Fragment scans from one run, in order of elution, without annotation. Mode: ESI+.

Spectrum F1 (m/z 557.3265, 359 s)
557.326 100
555.312 27
554.385 8
554.353 7
166.087 7
145.104 7
300.127 6
554.273 6
521.299 6
537.343 6
130.050 6
164.038 5
337.251 5
521.341 5

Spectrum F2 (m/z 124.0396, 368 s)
124.040 100
107.061 4

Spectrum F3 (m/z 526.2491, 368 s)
197.082 100
526.249 31
198.087 15
276.128 10
263.130 10
126.023 9
237.114 7
523.300 7
169.090 6
251.131 6
401.222 6
285.152 5
470.342 5
231.104 5

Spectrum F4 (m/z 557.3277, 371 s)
557.325 100
335.227 15
555.326 10
130.088 8
130.050 6
554.298 6
205.158 6
522.330 5
540.329 5
428.281 5
321.253 5
191.181 4
144.103 4
337.233 4

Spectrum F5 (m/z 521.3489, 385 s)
132.100 100
519.357 41
518.359 31
391.291 30
351.272 29
519.292 29
213.168 27
86.095 27
447.239 23
518.280 21
147.121 20
449.261 20
505.275 20
518.319 19

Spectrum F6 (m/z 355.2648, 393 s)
355.265 100
159.117 23
131.084 14
199.152 13
353.247 13
289.219 12
121.102 9
213.171 9
337.214 9
337.264 9
262.235 7
119.085 7
295.247 7
245.160 7

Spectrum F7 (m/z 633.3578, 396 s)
633.353 100
119.085 6
144.106 6
614.373 5
133.103 5
630.352 4
81.069 4
144.083 4
631.324 4
117.069 4
172.117 4
95.087 4
631.280 4
631.387 4

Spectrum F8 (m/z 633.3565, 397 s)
633.356 100
631.393 8
630.443 7
164.051 5
159.111 4
163.152 4
182.853 4
570.296 4
136.076 4
590.356 4
213.165 4
627.354 4
615.367 3
134.107 3

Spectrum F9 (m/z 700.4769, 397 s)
268.264 100
286.277 50
700.479 18
269.270 18
238.254 14
287.279 12
250.257 8
648.374 5
301.220 5
239.251 4
437.192 4
698.485 4
187.112 4
299.149 4

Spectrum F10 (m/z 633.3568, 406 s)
633.358 100
318.302 36
319.306 12
274.112 6
130.085 4
85.028 4
122.027 3
300.292 3
365.270 3
282.281 3
449.262 2
489.322 2
144.100 2
175.148 2

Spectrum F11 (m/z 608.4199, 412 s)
357.280 100
608.419 82
449.261 53
467.271 33
413.238 32
431.251 29
447.245 17
358.280 14
450.255 13
429.232 12
395.228 11
468.278 9
247.170 9
147.118 8

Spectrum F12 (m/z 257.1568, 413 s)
225.137 100
234.140 74
246.150 43
233.129 26
177.086 19
237.145 15
184.099 15
190.100 14
105.071 12
255.155 12
243.141 12
224.127 11
216.133 11
166.082 10

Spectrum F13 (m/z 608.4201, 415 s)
357.279 100
608.421 85
449.260 55
467.269 39
431.249 34
358.285 32
413.244 27
450.258 16
447.242 15
411.276 15
285.245 14
599.918 13
514.315 11
395.226 11

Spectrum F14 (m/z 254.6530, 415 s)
234.140 100
225.134 48
224.129 36
233.134 29
93.072 21
216.134 19
85.071 18
238.259 12
178.099 12
143.027 11
239.149 11
236.826 11
241.282 11
165.064 10

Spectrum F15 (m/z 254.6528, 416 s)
234.139 100
225.136 46
170.083 19
233.133 18
216.129 18
243.144 13
121.107 13
225.102 11
237.134 9
246.147 9
207.121 8
163.148 6
193.103 6
107.085 6

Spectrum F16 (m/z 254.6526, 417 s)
234.140 100
233.130 58
225.141 56
216.129 38
239.146 34
246.151 32
175.031 32
184.094 27
229.137 26
207.129 26
93.068 24
197.108 24
95.085 21
210.126 21

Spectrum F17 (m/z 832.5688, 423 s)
440.278 100
299.262 43
357.280 38
441.282 35
422.266 14
300.263 11
358.287 10
419.320 9
383.294 8
355.266 7
300.286 6
401.309 6
282.280 6
268.265 5

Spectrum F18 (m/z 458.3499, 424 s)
419.222 100
442.338 64
162.026 42
154.942 41
165.056 40
125.095 38
372.218 38
337.223 36
269.210 35
185.105 35
145.098 34
285.240 34
442.261 32
435.189 30

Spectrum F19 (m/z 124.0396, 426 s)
124.040 100
80.049 6

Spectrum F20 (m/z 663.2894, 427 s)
337.276 100
338.279 27
155.011 18
282.284 11
663.292 9
247.060 8
309.017 8
300.295 7
234.977 7
645.285 6
661.448 6
211.041 6
188.099 4
229.043 4

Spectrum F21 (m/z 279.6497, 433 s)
184.073 100
240.097 85
238.151 81
229.916 71
86.095 68
139.033 63
259.107 59
228.992 58
219.177 54
249.128 54
97.100 53
137.092 53
244.095 53
257.121 53

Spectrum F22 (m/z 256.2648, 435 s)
256.266 100
136.932 15
177.032 13
140.146 11
203.135 9
238.253 8
177.118 8
246.136 7
190.966 6
237.213 6
219.210 5
239.128 5

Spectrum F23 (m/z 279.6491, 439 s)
184.075 100
136.929 26
154.948 24
104.108 20
216.983 19
158.039 18
180.959 15
124.995 14
261.126 13
261.145 13
95.084 13
141.034 13
244.126 13
174.190 12

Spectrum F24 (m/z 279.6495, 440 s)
184.074 100
131.004 96
125.000 94
256.160 71
118.916 66
228.979 63
104.108 61
237.131 59
268.154 56
107.084 53
258.121 51
162.045 46
259.120 46
275.143 46

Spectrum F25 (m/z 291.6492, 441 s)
184.074 100
104.105 75
162.950 51
180.956 51
254.996 51
112.991 43
167.042 41
216.980 38
149.015 34
147.116 33
136.936 32
282.173 28
197.117 27
95.082 26

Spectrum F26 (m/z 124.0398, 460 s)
124.039 100
124.088 28
123.091 12
123.056 4
124.066 3
123.116 2

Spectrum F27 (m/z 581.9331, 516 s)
431.800 100
432.302 46
357.233 15
184.076 13
299.676 13
339.225 12
432.798 11
524.374 9
291.170 8
375.246 7
300.179 5
359.250 5
580.420 4
321.221 4

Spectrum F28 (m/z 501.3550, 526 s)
501.358 100
499.326 4
184.073 4
328.308 4
499.396 3
252.268 3
261.159 3
140.069 3
189.134 3
141.097 2
142.035 2
126.058 2
395.324 2
467.367 2

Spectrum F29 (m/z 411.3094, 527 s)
411.311 100
396.354 8
130.051 4
132.106 4
409.300 4
409.368 3
147.154 3
331.221 3
167.162 3
202.101 3
135.082 2
166.908 2
275.188 2
246.989 2

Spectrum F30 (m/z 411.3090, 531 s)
411.307 100
396.347 4
367.250 3
200.058 3
401.818 3
267.261 3
151.151 3
355.205 3
367.706 3
409.254 3
306.200 3
189.125 2
404.289 2
348.342 2

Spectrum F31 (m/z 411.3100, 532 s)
411.307 100
409.265 9
155.011 7
373.236 6
393.255 6
405.256 4
163.149 4
299.681 4
137.091 4
171.119 4
173.029 4
393.127 4
409.320 4
409.367 4

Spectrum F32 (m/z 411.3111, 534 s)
411.309 100
409.308 5
87.029 4
348.812 4
346.353 4
205.088 3
326.998 3
409.277 3
337.207 3
163.151 3
281.232 3
379.044 3
215.044 3
391.243 3

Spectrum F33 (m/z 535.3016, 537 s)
535.300 100
184.075 74
104.107 45
341.311 18
124.999 16
195.004 16
176.996 12
532.371 12
443.253 8
533.374 6
473.305 6
355.326 5
342.313 5
86.095 4

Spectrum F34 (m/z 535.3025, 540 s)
535.302 100
104.107 62
184.075 59
195.005 26
533.384 20
341.308 16
125.000 10
367.324 9
313.272 8
520.379 8
176.996 7
342.315 7
443.257 7
473.305 7

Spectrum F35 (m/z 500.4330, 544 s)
500.431 100
300.296 23
282.276 22
244.191 10
497.818 7
497.380 6
243.127 6
463.354 6
342.311 6
264.264 5
411.309 5
497.325 5
403.215 5
215.089 4

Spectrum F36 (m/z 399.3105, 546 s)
399.312 100
353.360 11
397.244 9
356.728 8
124.118 7
134.110 6
324.158 6
99.078 6
169.102 6
173.133 6
310.322 5
235.134 5
380.299 5
193.102 5

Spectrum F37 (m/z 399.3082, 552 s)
399.310 100
355.288 6
133.061 6
268.148 5
381.322 5
352.354 4
107.088 4
290.235 4
235.095 4
279.295 4
313.248 4
366.339 4
383.297 4
155.010 4

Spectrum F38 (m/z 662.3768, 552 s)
197.083 100
662.380 32
659.436 24
660.443 15
659.492 12
237.110 11
339.291 9
337.279 8
341.307 8
231.104 8
377.278 8
224.118 8
205.163 7
121.105 7

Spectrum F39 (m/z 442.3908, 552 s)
442.390 100
85.028 34
440.385 14
134.090 12
183.040 12
221.138 12
425.327 12
85.099 10
401.788 9
323.214 9
411.350 8
160.055 8
277.064 8
299.307 8

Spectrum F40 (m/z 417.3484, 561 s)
417.344 100
126.024 28
415.285 11
351.915 8
127.020 7
369.322 7
145.109 7
283.120 6
348.288 6
381.190 6
106.074 6
237.145 5
246.232 5
163.113 5

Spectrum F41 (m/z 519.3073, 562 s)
519.304 100
251.030 11
517.351 11
176.992 10
195.006 8
184.074 7
517.397 6
516.335 5
499.364 4
155.013 3
445.276 3
516.382 3
480.278 3
175.151 3

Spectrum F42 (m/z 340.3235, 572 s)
340.324 100
321.273 23
76.073 19
332.197 11
83.084 10
125.093 10
136.123 10
75.039 10
135.116 10
199.083 10
217.100 10
276.062 9
265.254 9
218.074 8

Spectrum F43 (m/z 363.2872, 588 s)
363.286 100
361.274 80
361.164 20
151.099 17
343.210 17
189.003 17
361.209 16
361.367 15
203.018 14
179.097 14
118.065 12
105.068 11
193.124 11
152.110 11

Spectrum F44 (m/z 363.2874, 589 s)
363.288 100
361.273 69
361.165 29
151.099 26
189.004 18
165.033 15
174.992 15
277.073 15
206.992 14
79.053 14
206.015 12
145.094 11
181.027 11
86.097 11

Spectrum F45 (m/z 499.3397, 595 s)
499.339 100
497.370 15
497.282 8
497.324 7
140.066 5
350.303 5
402.205 4
197.145 4
97.103 4
163.112 3
229.057 3
273.224 3
455.310 3
496.370 3

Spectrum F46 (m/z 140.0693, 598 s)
140.071 100
119.969 13
97.074 9
122.096 9
118.969 8
117.012 8

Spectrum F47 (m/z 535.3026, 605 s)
535.305 100
533.381 15
532.369 11
397.367 11
184.075 11
533.315 7
133.062 5
104.106 5
119.084 5
111.012 4
212.995 4
518.395 4
366.228 3
505.285 3

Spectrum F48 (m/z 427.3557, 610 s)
425.287 100
427.353 86
165.092 46
205.122 11
111.115 11
425.232 10
149.099 10
75.043 10
98.982 9
167.093 9
191.115 8
409.384 8
201.132 7
345.276 7

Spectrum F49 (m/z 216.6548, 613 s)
205.147 100
196.144 45
149.014 34
187.136 19
195.136 17
205.117 14
133.109 13
204.131 10
167.026 10
86.095 9
215.132 7
178.128 5

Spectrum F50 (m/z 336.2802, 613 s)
336.282 100
149.016 34
205.149 34
187.137 17
334.274 16
131.003 15
317.305 14
186.131 13
334.772 13
204.137 13
93.055 8
299.236 7
215.147 6
185.134 6

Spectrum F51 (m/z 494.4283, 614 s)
336.281 100
335.275 37
336.783 28
335.773 13
205.148 7
196.144 5
491.373 5
334.771 5
337.281 5
334.269 4
337.791 4
224.156 3
373.273 3
316.197 3

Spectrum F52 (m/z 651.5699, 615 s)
339.289 100
337.276 11
340.293 11
336.280 11
335.273 9
336.783 8
338.277 3
335.772 3
494.928 2

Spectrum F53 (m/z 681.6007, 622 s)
365.304 100
351.289 72
339.288 34
366.308 21
352.292 18
340.290 8
337.278 2
367.308 2

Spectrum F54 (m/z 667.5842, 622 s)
351.289 100
352.293 20
339.289 19
340.291 3
353.296 3

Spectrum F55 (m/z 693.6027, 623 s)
351.289 100
365.305 85
366.309 22
352.293 22
367.310 2
691.502 2

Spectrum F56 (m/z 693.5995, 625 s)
351.288 100
365.303 76
352.290 24
366.307 17
367.309 2
353.296 2
362.297 2

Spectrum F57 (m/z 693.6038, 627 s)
351.289 100
365.306 58
352.294 25
366.307 17
363.288 5
353.297 3
364.294 2
355.291 2

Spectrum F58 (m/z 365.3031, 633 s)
365.303 100
363.287 26

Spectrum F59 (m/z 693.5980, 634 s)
351.287 100
365.303 63
352.291 24
366.306 16
363.287 9
353.300 3
364.293 2

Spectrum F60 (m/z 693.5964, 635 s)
351.287 100
365.301 51
352.290 20
366.310 11
363.287 6
353.294 6
691.408 2
364.293 2

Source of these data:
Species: Mus musculus
Acquired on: maXis
Preparation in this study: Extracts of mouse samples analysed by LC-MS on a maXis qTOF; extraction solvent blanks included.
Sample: genotype: Rag1 knockout; model: MUP-uPA
Study: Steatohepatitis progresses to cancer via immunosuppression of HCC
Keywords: HCC, NAFLD, NASH
